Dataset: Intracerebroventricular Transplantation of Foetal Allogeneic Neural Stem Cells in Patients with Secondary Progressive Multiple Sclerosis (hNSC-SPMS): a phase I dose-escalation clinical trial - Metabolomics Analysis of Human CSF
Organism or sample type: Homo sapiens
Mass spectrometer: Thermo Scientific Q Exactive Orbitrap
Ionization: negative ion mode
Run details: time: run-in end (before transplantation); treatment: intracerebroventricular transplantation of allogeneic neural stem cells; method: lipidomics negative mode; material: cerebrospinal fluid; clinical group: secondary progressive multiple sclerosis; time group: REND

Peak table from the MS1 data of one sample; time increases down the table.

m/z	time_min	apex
301.0410	2.74	7.9e4
743.1932	2.74	7.6e4
223.6771	2.74	7.6e4
164.8183	2.74	7.5e4
449.0795	2.74	7.1e4
731.0663	2.74	6.4e4
312.5000	2.74	5.8e4
224.6722	2.74	5.3e4
225.3771	2.74	5.2e4
221.1291	2.74	5.0e4
313.6571	2.74	4.9e4
159.9446	2.75	8.7e4
150.9877	2.75	7.7e4
323.2208	2.75	6.3e4
242.0385	2.75	4.6e4
203.0290	2.75	4.6e4
204.1140	2.75	4.5e4
179.9041	2.75	4.4e4
254.8062	2.75	4.2e4
173.0242	2.75	4.0e4
431.0179	2.75	3.8e4
265.1476	2.75	3.7e4
264.9834	2.75	3.0e4
137.0264	2.75	2.6e4
397.2441	2.76	9.4e4
575.1069	2.76	9.1e4
222.9356	2.76	8.8e4
433.0288	2.76	5.1e4
224.1403	2.76	3.5e4
710.0746	2.77	7.0e4
430.0176	2.77	6.4e4
255.6587	2.77	4.8e4
171.1129	2.77	3.4e4
132.0442	2.77	1.9e4
212.1287	2.78	4.5e4
407.2652	2.80	8.9e4
210.1242	2.80	3.4e4
461.3891	2.81	7.3e4
311.2955	2.81	7.2e4
511.1171	2.81	7.0e4
533.4065	2.81	5.5e4
226.1444	2.81	4.8e4
203.0287	2.81	4.7e4
1136.2203	2.81	3.6e4
460.8371	2.82	8.8e4
525.2485	2.82	5.8e4
337.3114	2.82	5.1e4
228.2048	2.82	3.3e4
284.1619	2.82	2.6e4
191.0818	2.82	2.5e4
985.2074	2.83	5.0e4
685.1148	2.83	4.9e4
223.3781	2.83	4.3e4
174.1126	2.83	2.5e4
647.1316	2.84	6.7e4
222.1243	2.84	5.8e4
157.0860	2.84	4.1e4
226.9867	2.84	3.8e4
983.2060	2.84	5.4e4
193.0976	2.84	4.4e4
152.0706	2.84	4.2e4
236.9767	2.84	3.0e4
204.1137	2.84	2.8e4
179.0556	2.85	8.0e4
506.0510	2.85	6.0e4
425.3630	2.85	4.6e4
355.0186	2.85	2.9e4
143.1065	2.86	3.4e4
144.0653	2.86	2.6e4
203.0291	2.87	4.2e4
253.2170	2.87	2.8e4
582.0499	2.87	8.1e4
195.1132	2.88	6.1e4
560.1502	2.88	5.8e4
1133.2240	2.89	9.5e4
551.1475	2.89	7.8e4
460.8341	2.89	7.6e4
281.0158	2.89	7.4e4
578.0569	2.89	6.9e4
449.0822	2.89	5.9e4
544.1538	2.89	5.4e4
467.2849	2.89	5.1e4
504.1222	2.90	1.0e5
530.1372	2.90	1.0e5
210.0660	2.90	3.0e4
546.1159	2.91	6.9e4
325.1846	2.91	6.2e4
747.3886	2.91	5.6e4
355.0339	2.91	5.3e4
158.0811	2.91	3.3e4
529.1034	2.91	1.1e5
242.1758	2.91	7.3e4
393.0703	2.92	9.8e4
565.1643	2.92	5.1e4
432.0324	2.92	3.2e4
179.9040	2.92	3.0e4
126.9037	2.92	3.0e4
372.0511	2.93	4.5e4
151.0124	2.93	3.5e4
673.1499	2.93	6.3e4
161.0446	2.93	3.8e4
241.1809	2.93	3.5e4
312.5004	2.93	2.4e4
805.1592	2.94	8.4e4
804.1620	2.94	7.6e4
1077.2539	2.94	6.8e4
212.1289	2.94	4.6e4
176.0821	2.94	3.9e4
227.0285	2.94	3.3e4
201.0612	2.94	3.0e4
746.3894	2.95	1.0e5
135.0471	2.95	8.0e4
193.0976	2.95	4.5e4
190.0978	2.95	4.0e4
383.3164	2.95	3.3e4
138.0548	2.95	2.8e4
219.1134	2.95	2.7e4
170.0813	2.95	2.2e4
685.1156	2.96	9.8e4
732.0676	2.96	7.2e4
195.1133	2.96	5.2e4
339.3268	2.96	5.2e4
467.2861	2.96	3.7e4
165.0658	2.96	2.9e4
375.1821	2.96	2.5e4
177.1024	2.96	2.2e4
807.1356	2.97	7.4e4
226.0290	2.97	6.1e4
809.1341	2.97	4.3e4
225.1243	2.97	3.0e4
149.1981	2.97	2.8e4
179.0557	2.98	8.6e4
238.6727	2.98	4.2e4
180.1023	2.98	3.6e4
228.2048	2.98	3.4e4
282.7658	2.98	3.3e4
143.0702	2.98	2.5e4
201.9354	2.98	2.5e4
891.2315	2.99	5.3e4
425.2769	2.99	4.8e4
198.1131	2.99	3.0e4
288.1823	2.99	2.0e4
241.1558	2.99	1.8e4
239.4450	2.99	3.7e4
221.1292	2.99	3.7e4
157.0610	2.99	2.8e4
231.1347	2.99	1.9e4
417.3228	3.00	9.1e4
714.0559	3.00	2.7e4
265.1480	3.00	1.8e4
956.1543	3.01	7.1e4
898.1533	3.01	4.1e4
164.8179	3.01	3.6e4
930.1340	3.01	2.8e4
186.1129	3.01	1.8e4
595.1558	3.01	9.6e4
222.6833	3.01	5.2e4
208.1085	3.01	1.9e4
238.6768	3.01	1.9e4
571.1119	3.03	9.2e4
781.1153	3.03	9.0e4
536.1350	3.03	8.1e4
808.1348	3.03	6.9e4
771.1162	3.03	6.7e4
519.8368	3.03	5.4e4
790.1453	3.03	5.1e4
202.0290	3.03	4.3e4
1355.2798	3.03	3.8e4
301.0059	3.03	3.7e4
232.9243	3.03	3.3e4
141.0659	3.03	3.1e4
389.0578	3.03	3.1e4
274.9721	3.03	3.0e4
827.1723	3.03	2.9e4
641.1072	3.03	2.9e4
780.1171	3.04	7.4e4
223.3778	3.04	6.4e4
522.3283	3.04	5.7e4
1356.2801	3.04	5.6e4
551.1115	3.04	5.3e4
789.1459	3.04	5.3e4
403.0926	3.04	5.0e4
165.2609	3.04	4.5e4
437.0253	3.04	4.3e4
207.1134	3.04	4.2e4
589.0701	3.04	4.1e4
479.0725	3.04	4.0e4
519.8523	3.04	4.0e4
164.8200	3.04	3.9e4
210.0662	3.04	3.6e4
655.0668	3.04	3.6e4
539.0930	3.04	3.4e4
715.0522	3.04	3.1e4
414.9980	3.04	3.1e4
590.0710	3.04	2.8e4
148.8184	3.04	2.0e4
163.0606	3.04	2.0e4
353.3430	3.04	2.0e4
824.1137	3.04	1.8e4
188.0823	3.04	1.6e4
219.9771	3.04	1.5e4
733.0653	3.05	6.9e4
168.0363	3.05	4.8e4
397.3325	3.05	4.6e4
1284.2420	3.05	3.6e4
1283.2409	3.05	2.8e4
583.1392	3.05	2.1e4
305.9638	3.05	1.9e4
821.1165	3.06	6.5e4
659.1376	3.06	2.3e4
227.1075	3.06	2.2e4
284.1620	3.06	2.2e4
583.0478	3.07	5.6e4
490.9978	3.07	4.9e4
297.2800	3.07	3.2e4
755.1324	3.07	3.0e4
234.1249	3.07	1.9e4
563.1299	3.08	6.8e4
767.2061	3.08	4.6e4
1295.3113	3.08	3.5e4
321.0627	3.08	2.8e4
831.0830	3.08	2.2e4
478.2532	3.08	1.7e4
653.1433	3.08	9.4e4
952.2351	3.08	8.0e4
951.2358	3.08	7.0e4
941.2062	3.09	9.8e4
224.1287	3.09	2.9e4
219.1136	3.09	2.1e4
358.0141	3.09	2.0e4
946.2019	3.11	2.2e4
204.1138	3.11	1.9e4
202.0980	3.11	1.6e4
729.1425	3.12	4.9e4
645.1308	3.12	2.0e4
668.1427	3.13	7.7e4
467.2872	3.13	1.6e4
825.1441	3.13	4.1e4
387.0614	3.14	2.1e4
669.1420	3.15	3.6e4
841.2240	3.15	3.1e4
625.1488	3.15	3.0e4
626.1499	3.15	2.7e4
839.1827	3.15	2.3e4
223.1200	3.15	2.0e4
185.0925	3.15	1.8e4
993.1736	3.15	1.7e4
335.5689	3.15	1.5e4
159.9446	3.15	1.2e4
953.1241	3.15	5.2e4
817.2129	3.15	5.1e4
955.1231	3.15	4.7e4
283.0859	3.15	4.3e4
539.0938	3.15	3.0e4
327.0943	3.15	2.7e4
438.8218	3.15	2.6e4
227.0288	3.15	2.6e4
840.1830	3.15	2.4e4
168.0401	3.15	2.3e4
242.0608	3.15	2.3e4
177.1026	3.15	2.1e4
188.0823	3.15	1.7e4
223.3760	3.17	8.2e4
1042.2433	3.17	7.0e4
222.6837	3.17	6.3e4
1017.2243	3.17	4.9e4
1026.2530	3.17	3.8e4
239.4455	3.17	3.6e4
165.2615	3.17	2.5e4
222.9361	3.17	1.6e4
579.0707	3.17	9.6e4
311.2958	3.17	7.8e4
151.0867	3.17	4.3e4
1015.2252	3.17	3.2e4
155.0816	3.17	3.1e4
248.1406	3.17	3.0e4
151.0502	3.17	2.8e4
669.1755	3.17	2.3e4
210.1131	3.17	2.3e4
761.1504	3.17	2.0e4
801.1256	3.17	2.0e4
250.1561	3.17	1.9e4
161.0711	3.17	1.8e4
154.0975	3.17	1.8e4
175.0869	3.17	1.7e4
279.1717	3.17	1.5e4
337.3116	3.18	6.3e4
797.1268	3.18	4.6e4
818.1596	3.18	3.1e4
824.1463	3.18	2.5e4
255.1351	3.18	2.5e4
231.1431	3.18	1.9e4
762.1512	3.18	1.8e4
236.1403	3.19	3.0e4
194.0929	3.19	1.5e4
244.1555	3.19	1.3e4
425.3638	3.19	3.0e4
500.0909	3.19	2.0e4
984.2078	3.20	2.3e4
983.2064	3.20	2.1e4
164.0708	3.20	1.4e4
521.1016	3.21	4.6e4
789.1458	3.22	6.6e4
790.1450	3.22	6.3e4
791.1441	3.22	5.1e4
669.1425	3.23	2.3e4
381.0099	3.23	1.9e4
822.1177	3.23	4.1e4
823.1161	3.23	4.0e4
857.0943	3.23	3.3e4
325.3113	3.23	2.2e4
1090.2436	3.23	1.8e4
685.1166	3.24	9.9e4
891.2334	3.24	5.0e4
656.0895	3.24	3.5e4
915.2439	3.24	2.9e4
913.2015	3.24	2.9e4
1117.2645	3.24	2.2e4
1100.2737	3.24	1.9e4
179.0558	3.25	1.0e5
1118.2625	3.25	3.1e4
914.2026	3.25	2.7e4
873.1819	3.25	2.5e4
810.1325	3.25	2.5e4
321.0629	3.25	1.8e4
210.1245	3.25	1.8e4
253.1558	3.25	1.5e4
401.1131	3.25	1.5e4
200.1286	3.25	1.4e4
439.3795	3.25	1.9e4
212.1036	3.25	1.6e4
327.0944	3.25	1.5e4
956.1563	3.26	1.1e5
713.0521	3.26	6.6e4
931.1328	3.26	6.6e4
930.1346	3.26	5.8e4
877.1481	3.26	5.0e4
377.9856	3.26	2.8e4
242.0611	3.26	2.0e4
284.1701	3.26	1.7e4
198.1242	3.26	1.5e4
205.1593	3.26	1.4e4
152.0819	3.26	1.3e4
929.1333	3.27	5.8e4
954.1240	3.27	5.1e4
977.1923	3.27	2.1e4
243.9531	3.27	1.7e4
1043.1742	3.27	1.6e4
351.0166	3.28	1.7e4
213.1242	3.28	1.3e4
827.1734	3.29	4.1e4
188.0824	3.29	1.7e4
272.1507	3.29	1.6e4
279.1718	3.29	1.4e4
611.1335	3.30	8.3e4
214.1446	3.30	2.5e4
241.1559	3.30	1.8e4
1192.2822	3.30	1.8e4
270.1464	3.30	1.5e4
339.3269	3.31	5.7e4
188.0099	3.31	2.5e4
208.1087	3.31	1.8e4
533.3524	3.31	4.2e4
176.0822	3.31	2.9e4
965.2506	3.31	2.9e4
257.2395	3.31	1.5e4
182.0927	3.31	1.3e4
1026.1651	3.32	5.5e4
238.9898	3.32	4.2e4
966.2514	3.32	3.1e4
425.0406	3.32	2.4e4
1044.1734	3.32	2.2e4
381.0101	3.32	2.0e4
174.9539	3.32	2.0e4
360.9771	3.32	1.7e4
506.0518	3.32	1.6e4
449.0441	3.32	7.3e4
224.1404	3.32	2.6e4
615.1609	3.32	2.3e4
204.1139	3.32	2.2e4
653.1438	3.33	9.4e4
154.0864	3.33	8.4e4
675.1261	3.33	8.0e4
875.1461	3.33	7.6e4
654.1445	3.33	6.5e4
228.1602	3.33	6.0e4
564.1310	3.33	4.8e4
226.1445	3.33	3.6e4
197.1291	3.33	3.6e4
491.0901	3.33	3.4e4
379.0040	3.33	3.4e4
189.0068	3.33	3.3e4
194.9813	3.33	3.1e4
594.6303	3.33	2.9e4
765.1671	3.33	2.5e4
192.1138	3.33	2.4e4
239.1402	3.33	2.3e4
330.0234	3.33	2.3e4
419.0511	3.33	2.1e4
767.1674	3.33	2.0e4
